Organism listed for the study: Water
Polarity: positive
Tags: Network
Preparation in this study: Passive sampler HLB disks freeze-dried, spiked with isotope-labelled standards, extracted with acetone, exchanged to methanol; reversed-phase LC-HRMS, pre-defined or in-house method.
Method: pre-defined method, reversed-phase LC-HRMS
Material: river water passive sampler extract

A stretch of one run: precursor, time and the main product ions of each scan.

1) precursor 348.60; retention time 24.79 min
+++, 50-100% at m/z 340.390, 210.109.
++, 10-50% at m/z 327.083, 327.078, 210.117, 57.068, 326.961, 341.393, 340.374, 57.066, 81.067, 341.398, 326.953, 203.049, 164.919, 331.209, 324.321, 338.344.

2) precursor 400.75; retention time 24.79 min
+++, 50-100% at m/z 283.263, 327.073, 311.294, 399.187, 164.917, 184.885, 385.231, 95.083.
++, 10-50% at m/z 369.119, 109.097, 200.861, 284.264, 312.298, 111.042, 232.088, 385.289.

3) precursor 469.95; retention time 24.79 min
+++, 50-100% at m/z 457.331.
++, 10-50% at m/z 443.179, 458.337, 458.322, 443.206, 457.358, 387.113, 459.179, 443.327, 184.887, 455.274, 164.917, 388.121, 439.201.

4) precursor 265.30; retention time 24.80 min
+++, 50-100% at m/z 256.263.
++, 10-50% at m/z 57.068, 256.252, 257.266, 257.262, 88.074, 102.090, 257.273.
+, 0-10% at m/z 71.082, 69.068, 74.056, 69.066, 55.051, 105.069, 116.103, 257.253, 74.060, 55.054.

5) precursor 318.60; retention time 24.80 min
+++, 50-100% at m/z 161.096, 312.332, 312.352, 312.362, 135.044.
++, 10-50% at m/z 311.289, 311.157, 313.330, 57.067, 311.301, 313.365, 162.099, 312.308, 232.069, 232.078, 60.082.
+, 0-10% at m/z 109.098, 177.052.

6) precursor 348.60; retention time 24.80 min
+++, 50-100% at m/z 340.390, 340.397, 210.111, 327.075, 210.105.
++, 10-50% at m/z 327.080, 326.964, 341.403, 326.959, 326.969, 192.099, 326.974, 109.098, 203.053, 57.069, 327.965, 327.972, 341.416.

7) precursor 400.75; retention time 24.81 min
+++, 50-100% at m/z 327.078, 283.263, 311.289, 164.921, 311.299, 399.181, 184.887.
++, 10-50% at m/z 327.086, 164.915, 184.891, 399.173, 369.122, 180.893, 111.041, 109.100, 95.085, 200.859, 57.068.

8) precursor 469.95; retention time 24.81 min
+++, 50-100% at m/z 457.331.
++, 10-50% at m/z 443.179, 458.331, 459.176, 387.121, 443.342, 455.277, 439.204, 444.190, 184.883, 164.915.
+, 0-10% at m/z 453.335, 184.893.

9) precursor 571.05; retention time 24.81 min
+++, 50-100% at m/z 539.247, 531.244, 533.285, 533.268, 515.266, 184.887, 499.243, 547.220.
++, 10-50% at m/z 559.319, 517.314, 531.383, 540.245, 547.243, 180.891, 547.358, 563.213, 517.362, 89.057.

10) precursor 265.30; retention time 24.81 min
+++, 50-100% at m/z 256.263, 256.267.
++, 10-50% at m/z 57.068, 57.071, 257.259, 88.074, 257.268, 71.083, 102.088, 88.071.
+, 0-10% at m/z 102.092, 55.053, 257.275, 116.106, 69.068, 105.071, 95.084, 81.067.

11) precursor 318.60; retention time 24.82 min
+++, 50-100% at m/z 161.094, 312.325, 312.362, 135.040.
++, 10-50% at m/z 311.162, 313.330, 313.365, 311.296, 57.067, 232.075, 312.302, 162.092, 95.082, 60.079, 312.163, 162.101, 81.068.
+, 0-10% at m/z 215.023.

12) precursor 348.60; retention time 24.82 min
+++, 50-100% at m/z 340.395, 210.107, 340.389, 210.111, 327.078.
++, 10-50% at m/z 327.070, 327.083, 192.099, 57.068, 326.963, 341.393, 326.968, 324.326, 331.211, 341.403, 341.398, 326.958, 95.082.

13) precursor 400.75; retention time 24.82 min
+++, 50-100% at m/z 283.258, 283.263, 311.296, 311.291, 164.917, 327.078, 327.083, 399.178, 327.070, 184.887, 283.251.
++, 10-50% at m/z 57.069, 109.101, 109.097, 89.058, 385.234, 133.087, 369.130.

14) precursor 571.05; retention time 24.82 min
+++, 50-100% at m/z 539.233, 539.240, 539.250, 533.252, 539.256, 499.236, 533.258, 499.243, 533.239, 533.268, 133.085.
++, 10-50% at m/z 545.405, 561.222, 133.082, 499.227, 531.263, 533.275, 371.231.

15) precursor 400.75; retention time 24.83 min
+++, 50-100% at m/z 283.261, 164.919, 311.291, 327.078, 399.181, 369.125.
++, 10-50% at m/z 184.885, 109.098, 184.893, 95.081, 57.070, 385.234, 69.068, 385.300, 180.893, 326.968.

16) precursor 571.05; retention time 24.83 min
+++, 50-100% at m/z 539.237, 533.258, 499.236.
++, 10-50% at m/z 133.083, 540.241, 555.308, 561.232, 547.358, 531.244, 534.260, 562.234, 517.358, 443.176, 531.386, 515.266, 547.240, 517.329.

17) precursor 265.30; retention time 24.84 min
+++, 50-100% at m/z 256.263.
++, 10-50% at m/z 57.068, 257.264, 257.269, 88.073, 102.090.
+, 0-10% at m/z 71.083, 55.052, 102.087, 102.093, 158.155, 74.059, 55.055, 81.072, 69.068, 256.286, 83.081, 116.106.

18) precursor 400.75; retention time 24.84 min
+++, 50-100% at m/z 283.259, 283.266, 164.919, 399.184, 327.080, 311.299, 164.922, 327.075, 164.915, 311.289, 95.083, 311.304.
++, 10-50% at m/z 109.098, 369.122, 399.190, 283.252, 135.115, 200.867.

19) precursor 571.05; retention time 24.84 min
+++, 50-100% at m/z 539.243, 133.082, 539.237, 533.259, 89.057, 533.252, 499.240, 133.085, 531.247, 539.256, 540.254, 533.242, 184.885.
++, 10-50% at m/z 540.248, 499.230, 499.249, 561.229, 533.275.

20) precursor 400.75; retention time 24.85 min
+++, 50-100% at m/z 327.075, 283.259, 311.294, 109.101, 283.266, 109.098.
++, 10-50% at m/z 327.088, 311.284, 164.917, 69.069, 184.887, 381.257, 311.306, 89.061, 383.187, 164.921, 399.176, 284.261.

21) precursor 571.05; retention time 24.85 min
+++, 50-100% at m/z 539.243, 499.233, 533.249, 133.083.
++, 10-50% at m/z 327.195, 540.248, 531.238, 371.229, 561.223, 177.110, 534.258, 561.239, 500.238, 531.264, 89.058, 327.207, 515.263, 499.221.

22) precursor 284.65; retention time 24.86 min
+++, 50-100% at m/z 57.068, 201.046, 201.042, 69.068, 279.092.
++, 10-50% at m/z 97.100, 89.058, 95.081, 267.001, 250.965, 266.994, 55.053, 89.056, 95.084, 201.038, 67.052, 282.279, 57.030.

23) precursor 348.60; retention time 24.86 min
+++, 50-100% at m/z 340.395, 340.390, 210.105, 210.111.
++, 10-50% at m/z 340.382, 327.078, 326.969, 326.964, 341.393, 326.974, 327.085, 184.887, 327.065, 57.068, 95.083, 327.967, 192.101, 331.211.

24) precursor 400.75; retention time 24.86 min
+++, 50-100% at m/z 327.080, 283.268, 327.075, 311.294, 283.261, 386.928, 184.889, 164.921, 184.883.
++, 10-50% at m/z 311.286, 311.301, 399.181, 200.857, 164.915, 57.068, 399.176, 383.324, 109.100.

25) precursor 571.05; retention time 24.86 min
+++, 50-100% at m/z 539.240, 533.252.
++, 10-50% at m/z 499.240, 531.254, 540.238, 534.258, 531.238, 561.233, 531.383, 517.362, 184.889, 555.305, 545.402, 164.919, 531.273, 555.219, 415.254, 517.317.

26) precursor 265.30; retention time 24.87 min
+++, 50-100% at m/z 256.265, 256.261.
++, 10-50% at m/z 57.067, 257.269, 102.088, 257.260, 88.071, 88.075.
+, 0-10% at m/z 69.067, 257.273, 71.085, 116.103, 85.097, 55.052, 74.057, 256.290, 71.081, 74.060.

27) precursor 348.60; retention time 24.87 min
+++, 50-100% at m/z 340.397, 210.111, 210.107, 340.387.
++, 10-50% at m/z 326.966, 327.075, 326.959, 192.099, 341.401, 341.390, 58.065, 95.084, 328.081, 164.921, 184.891, 81.068, 341.395, 69.070.

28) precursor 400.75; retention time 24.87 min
+++, 50-100% at m/z 327.078, 283.261, 311.296, 164.919.
++, 10-50% at m/z 184.887, 399.176, 385.289, 383.184, 109.100, 200.859, 369.122, 388.398, 67.053, 386.930, 95.083.

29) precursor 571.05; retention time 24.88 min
+++, 50-100% at m/z 539.240, 499.246, 533.262, 531.257, 540.245.
++, 10-50% at m/z 133.083, 555.305, 534.261, 164.919, 517.362, 561.223, 515.266, 545.393, 184.885, 559.275, 547.220, 89.058, 500.247.

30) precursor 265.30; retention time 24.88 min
+++, 50-100% at m/z 256.263.
++, 10-50% at m/z 57.068, 257.266, 88.074, 102.088, 88.077.
+, 0-10% at m/z 71.085, 81.069, 116.106, 69.067, 69.069, 55.052, 256.283, 74.059, 83.083, 91.054, 109.099, 102.094.

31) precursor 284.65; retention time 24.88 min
+++, 50-100% at m/z 201.048, 57.068, 81.068, 279.090, 201.042, 55.052, 71.082, 250.967, 266.996, 95.082, 279.097, 69.066.
++, 10-50% at m/z 89.060, 93.070, 111.076, 202.046, 250.960, 107.084.

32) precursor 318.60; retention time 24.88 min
+++, 50-100% at m/z 161.094, 312.359, 312.322, 312.342.
++, 10-50% at m/z 135.042, 311.162, 311.298, 313.365, 57.069, 313.330, 162.097, 312.168, 67.053, 69.069.
+, 0-10% at m/z 109.098, 232.077, 60.081, 71.085.

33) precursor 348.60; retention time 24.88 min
+++, 50-100% at m/z 340.392, 210.107, 210.111, 210.115.
++, 10-50% at m/z 327.080, 327.073, 340.405, 326.968, 326.961, 69.068, 341.403, 95.084, 57.067, 331.211, 326.956, 95.087, 83.084, 341.395.

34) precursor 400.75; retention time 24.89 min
+++, 50-100% at m/z 283.266, 311.293.
++, 10-50% at m/z 164.922, 327.083, 327.075, 311.301, 184.887, 399.167, 399.175, 67.053, 73.046, 399.181, 385.297, 184.891, 369.122, 95.081, 164.919, 57.068.

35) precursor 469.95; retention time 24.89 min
+++, 50-100% at m/z 443.191, 457.316, 457.334, 443.330, 387.121.
++, 10-50% at m/z 459.182, 457.280, 443.211, 458.331, 444.178, 164.919, 57.070, 184.887.

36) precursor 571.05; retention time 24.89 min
+++, 50-100% at m/z 539.246, 539.240, 539.233, 531.260, 499.252, 531.241.
++, 10-50% at m/z 533.255, 499.233, 533.249, 499.246, 499.258, 539.256, 533.265, 561.235, 533.242, 540.244, 540.238, 559.302.

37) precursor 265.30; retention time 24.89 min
+++, 50-100% at m/z 256.263.
++, 10-50% at m/z 57.069, 57.067, 257.264, 88.074.
+, 0-10% at m/z 71.083, 55.053, 69.066, 102.091, 257.257, 256.290, 67.053, 67.051, 95.082, 81.068, 74.057, 116.104, 69.069.

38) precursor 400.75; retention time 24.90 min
+++, 50-100% at m/z 283.266, 327.080, 399.178, 311.293, 109.098.
++, 10-50% at m/z 164.921, 184.885, 81.071, 95.082, 385.247, 369.125, 180.891, 57.069, 385.286, 383.329.

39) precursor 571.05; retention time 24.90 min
+++, 50-100% at m/z 499.239, 539.246, 531.244, 531.335, 533.252, 515.259, 555.308, 547.233, 545.389, 532.254, 540.244, 561.229, 517.345, 531.396.

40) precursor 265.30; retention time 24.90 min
+++, 50-100% at m/z 256.263.
++, 10-50% at m/z 57.068, 257.266, 88.074, 71.083, 257.259, 102.088.
+, 0-10% at m/z 102.092, 257.275, 69.069, 55.053, 158.153, 74.059, 95.082, 116.106, 256.283, 257.304, 256.290.

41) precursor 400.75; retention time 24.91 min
+++, 50-100% at m/z 283.261, 311.288, 399.184, 327.075, 164.922, 164.915, 184.885, 200.864.
++, 10-50% at m/z 327.088, 385.236, 369.122, 109.096, 232.092, 57.069, 383.329, 385.286, 381.260, 373.197.

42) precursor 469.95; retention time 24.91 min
+++, 50-100% at m/z 443.182, 457.330, 459.182, 387.112.
++, 10-50% at m/z 443.205, 457.294, 133.085, 164.917, 443.329, 444.178, 458.331, 184.887, 200.862, 293.069, 180.893.

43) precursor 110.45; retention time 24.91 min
+++, 50-100% at m/z 55.053, 62.928, 79.053, 67.053, 77.037, 91.054, 58.064, 65.037.
++, 10-50% at m/z 80.972, 93.042, 51.022, 81.068, 51.024, 69.067, 57.069, 64.926, 59.071, 53.038.

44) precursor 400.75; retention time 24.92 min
+++, 50-100% at m/z 283.263, 311.296, 327.078, 283.268, 164.917, 399.170, 327.085, 385.300, 399.181, 184.885, 109.098, 283.273.
++, 10-50% at m/z 164.922, 385.236, 283.277, 184.889, 95.085, 171.136.

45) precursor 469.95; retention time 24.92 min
+++, 50-100% at m/z 457.324, 443.179, 387.115, 459.173, 443.326, 457.360, 459.194.
++, 10-50% at m/z 443.344, 164.917, 457.291, 444.187, 89.058, 327.078, 57.070, 458.328, 439.207, 184.885, 460.181.

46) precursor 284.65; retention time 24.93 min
+++, 50-100% at m/z 57.068, 89.058, 69.069, 279.090, 279.095, 201.048, 201.044, 69.067, 89.061, 71.082, 95.083, 81.068.
++, 10-50% at m/z 282.277, 109.098, 267.005, 267.000, 93.067, 250.965.

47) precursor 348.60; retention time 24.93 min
+++, 50-100% at m/z 210.107, 340.390, 210.111.
++, 10-50% at m/z 210.115, 327.083, 327.073, 326.964, 341.395, 210.119, 210.101, 340.405, 184.889, 192.095, 57.068, 203.047, 341.387, 326.971, 203.055.

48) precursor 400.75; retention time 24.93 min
+++, 50-100% at m/z 283.266, 283.259, 327.078, 311.294, 164.919, 399.184, 311.299, 184.889, 399.178, 327.088.
++, 10-50% at m/z 109.101, 109.098, 164.915, 399.170, 385.292, 386.927, 328.079, 184.885.

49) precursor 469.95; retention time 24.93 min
+++, 50-100% at m/z 443.173, 457.328, 387.115, 459.170.
++, 10-50% at m/z 184.889, 443.327, 444.187, 457.292, 164.917, 458.346, 460.184, 200.861, 444.315, 57.067, 383.137.

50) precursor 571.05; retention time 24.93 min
+++, 50-100% at m/z 133.082, 499.240, 327.200, 499.249.
++, 10-50% at m/z 555.312, 499.227, 555.299, 177.108, 531.247, 555.318, 327.195, 371.226, 531.238, 551.336, 164.921, 531.260, 515.256, 531.231.

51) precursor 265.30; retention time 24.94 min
+++, 50-100% at m/z 256.263.
++, 10-50% at m/z 57.068, 257.266, 257.262, 88.073, 102.090.
+, 0-10% at m/z 71.083, 256.292, 69.068, 55.052, 81.067, 74.060, 158.155, 83.084, 95.083, 257.255, 67.052, 158.148.

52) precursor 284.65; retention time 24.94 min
+++, 50-100% at m/z 201.046, 57.069, 69.069, 279.092, 71.083, 95.083, 109.099, 250.971, 89.056, 55.051, 81.069.
++, 10-50% at m/z 266.996, 55.055, 282.281, 67.052, 83.083, 123.117, 282.220.

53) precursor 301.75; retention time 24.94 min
+++, 50-100% at m/z 161.094, 161.099, 135.042.
++, 10-50% at m/z 161.103, 57.067, 91.050, 57.071, 95.084, 109.101, 95.081.
+, 0-10% at m/z 91.054, 67.053, 55.053, 146.069, 93.067, 177.056, 184.891, 71.085.

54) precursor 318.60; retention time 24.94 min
+++, 50-100% at m/z 161.094, 312.327, 312.365, 312.355, 135.044.
++, 10-50% at m/z 311.170, 313.333, 311.296, 313.365, 57.069, 215.025, 162.097, 69.068, 89.057, 232.073.
+, 0-10% at m/z 95.083, 312.169, 60.079.

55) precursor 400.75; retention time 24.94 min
+++, 50-100% at m/z 283.266, 311.291, 327.078, 283.261, 327.083, 109.098, 327.073, 164.917, 399.176, 184.889, 369.119.
++, 10-50% at m/z 164.921, 311.303, 385.294, 200.865, 399.184, 385.286, 283.249.

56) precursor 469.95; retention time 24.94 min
+++, 50-100% at m/z 443.176, 457.334, 457.349, 457.319, 387.115.
++, 10-50% at m/z 459.185, 184.887, 164.919, 439.204, 458.349, 443.336, 200.861, 443.321, 457.286, 441.263, 449.356, 461.163, 444.173.

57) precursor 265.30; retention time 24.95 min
+++, 50-100% at m/z 256.263.
++, 10-50% at m/z 57.068, 257.266, 257.271, 88.073, 102.088.
+, 0-10% at m/z 71.083, 257.275, 71.086, 55.053, 116.104, 81.068, 69.067, 55.051, 158.153, 95.082, 55.055, 158.148.

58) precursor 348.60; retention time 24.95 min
+++, 50-100% at m/z 210.111, 210.104, 340.392, 340.400, 326.963, 327.075, 192.099.
++, 10-50% at m/z 340.405, 326.971, 57.068, 203.053, 341.403, 324.326, 327.088, 328.084, 326.956, 83.083, 109.099.

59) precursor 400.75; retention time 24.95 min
+++, 50-100% at m/z 311.288, 327.083, 283.258, 327.078, 327.073, 283.254, 311.298, 184.889, 57.068, 164.917, 399.170, 311.284.
++, 10-50% at m/z 184.885, 385.236, 399.175, 399.184, 283.273, 369.133.

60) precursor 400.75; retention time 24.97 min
+++, 50-100% at m/z 327.083, 311.293, 283.263, 184.885, 399.178, 164.917, 283.268, 311.288, 327.078, 283.256, 327.073, 311.298, 164.921.
++, 10-50% at m/z 57.069, 399.187, 109.099, 200.861, 109.097.

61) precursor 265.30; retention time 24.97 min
+++, 50-100% at m/z 256.263.
++, 10-50% at m/z 57.069, 257.264, 257.269, 88.074, 257.260.
+, 0-10% at m/z 158.150, 102.090, 116.103, 71.085, 69.068, 55.053, 109.099, 116.107, 158.153, 95.081, 83.084, 256.283.

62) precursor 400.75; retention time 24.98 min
+++, 50-100% at m/z 283.261, 311.296, 327.075, 399.178, 327.080, 164.919, 283.270, 399.184, 311.286, 184.887, 71.083, 381.260, 164.913, 369.125.
++, 10-50% at m/z 109.098, 164.922, 123.115, 385.294.

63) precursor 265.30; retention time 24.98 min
+++, 50-100% at m/z 256.263.
++, 10-50% at m/z 57.068, 257.266, 257.271, 88.075, 102.090.
+, 0-10% at m/z 88.073, 71.083, 81.068, 69.068, 158.150, 95.084, 55.053, 69.070, 256.290, 119.083, 158.155, 74.059.

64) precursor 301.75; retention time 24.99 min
+++, 50-100% at m/z 161.094, 135.042.
++, 10-50% at m/z 135.037, 135.049, 212.236, 55.053, 57.067, 184.887, 298.312, 177.052, 57.069, 121.099, 91.052, 69.069.
+, 0-10% at m/z 297.280, 186.912, 67.052, 83.084.

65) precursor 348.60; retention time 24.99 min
+++, 50-100% at m/z 210.111, 210.105, 340.392, 340.387.
++, 10-50% at m/z 327.078, 326.974, 57.069, 326.964, 340.408, 326.958, 328.081, 327.068, 341.398, 328.962, 192.097, 73.044, 98.983, 326.979.

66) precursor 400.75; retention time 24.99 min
+++, 50-100% at m/z 283.259, 283.263, 311.291, 283.268, 327.080, 311.286, 311.296, 327.075, 89.057.
++, 10-50% at m/z 399.184, 164.919, 57.067, 385.297, 200.863, 123.114, 184.889, 164.922, 89.060.

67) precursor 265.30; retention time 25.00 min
+++, 50-100% at m/z 256.265, 256.261.
++, 10-50% at m/z 57.069, 257.266, 88.074.
+, 0-10% at m/z 102.091, 102.087, 158.150, 257.273, 71.083, 55.052, 116.106, 257.277, 258.278, 256.292, 69.067, 81.067, 116.103.

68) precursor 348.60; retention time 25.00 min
+++, 50-100% at m/z 210.109, 340.392.
++, 10-50% at m/z 327.075, 326.966, 340.384, 210.117, 327.067, 109.097, 324.326, 184.889, 341.398, 192.099, 109.102, 203.047, 341.392, 337.237, 331.206, 153.068.

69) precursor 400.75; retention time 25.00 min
+++, 50-100% at m/z 283.263, 327.078, 327.073, 311.291, 283.268, 283.256, 399.175, 311.301, 184.889, 164.919.
++, 10-50% at m/z 311.286, 184.885, 369.122, 327.067, 95.084, 81.068, 109.098, 67.052.

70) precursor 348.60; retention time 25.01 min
+++, 50-100% at m/z 210.109, 340.397, 340.392, 340.402.
++, 10-50% at m/z 326.961, 327.080, 327.073, 326.968, 340.384, 57.069, 341.392, 192.095, 324.326, 95.084, 164.921, 331.211, 327.959, 203.049.

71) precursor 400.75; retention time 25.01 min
+++, 50-100% at m/z 283.261, 283.268, 311.296, 399.170, 283.256, 327.075, 164.917, 327.083, 385.294.
++, 10-50% at m/z 184.885, 184.891, 57.067, 200.861, 399.184, 109.095, 327.090, 109.099, 123.115.

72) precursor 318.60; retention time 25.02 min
+++, 50-100% at m/z 312.359, 312.325, 161.094, 312.337.
++, 10-50% at m/z 135.044, 311.160, 311.291, 313.360, 57.068, 313.328, 232.075, 77.038, 89.057, 162.099, 95.082, 215.021.
+, 0-10% at m/z 312.161, 69.067.

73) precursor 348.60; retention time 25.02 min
+++, 50-100% at m/z 210.106, 340.389, 327.080, 340.395.
++, 10-50% at m/z 327.075, 326.968, 57.068, 340.402, 327.067, 340.382, 192.095, 95.084, 73.046, 203.051, 327.964, 81.067, 340.408, 192.103.

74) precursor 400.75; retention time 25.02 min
+++, 50-100% at m/z 283.261, 311.296, 399.184, 283.275, 89.059, 283.266, 311.291, 109.098, 327.078, 327.083, 89.057, 109.102, 95.084, 184.887, 164.917, 57.068, 327.070.
++, 10-50% at m/z 164.922.
